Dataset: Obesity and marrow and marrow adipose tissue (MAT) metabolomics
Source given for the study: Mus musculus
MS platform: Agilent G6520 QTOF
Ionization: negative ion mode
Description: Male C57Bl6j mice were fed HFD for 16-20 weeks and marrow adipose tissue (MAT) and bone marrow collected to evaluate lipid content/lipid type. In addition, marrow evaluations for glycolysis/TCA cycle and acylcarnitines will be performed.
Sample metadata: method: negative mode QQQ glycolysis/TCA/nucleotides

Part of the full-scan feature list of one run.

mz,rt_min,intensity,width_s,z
252.842,18.49,1.5e3,12,-
174.860,18.49,1.4e3,6,-
291.096,18.49,9.4e2,18,-
337.812,18.49,8.3e2,17,-
237.876,18.49,8.2e2,13,-
334.814,18.50,1.7e3,10,-
178.860,18.50,1.6e3,16,-
182.861,18.50,1.5e3,14,-
330.818,18.50,1.4e3,13,-
240.873,18.50,1.4e3,14,-
179.861,18.50,1.2e3,14,-
234.803,18.50,1.1e3,10,-
334.817,18.52,1.8e3,10,-
177.862,18.52,1.7e3,11,-
254.839,18.52,1.6e3,15,-
332.815,18.52,1.2e3,14,-
160.890,18.52,1.1e3,5,-
237.872,18.52,8.4e2,15,-
432.274,18.52,7.6e2,8,-
333.814,18.54,1.7e3,12,-
338.816,18.54,1.5e3,13,1
174.862,18.54,1.5e3,7,-
176.861,18.54,1.5e3,13,-
260.922,18.54,1.3e3,61,-
348.878,18.54,1.2e3,8,-
331.923,18.54,1.0e3,193,-
459.311,18.54,9.7e2,21,-
236.803,18.55,9.7e2,11,-
447.272,18.57,1.4e3,37,-
162.891,18.57,1.0e3,12,-
544.304,18.57,9.5e2,61,-
233.062,18.57,8.6e2,5,-
519.278,18.57,8.4e2,18,-
431.185,18.57,8.0e2,32,-
329.027,18.57,7.9e2,16,-
516.290,18.59,1.1e3,50,-
514.292,18.59,9.8e2,13,-
326.027,18.59,9.8e2,9,-
475.294,18.60,1.0e3,8,-
134.866,18.60,8.5e2,9,-
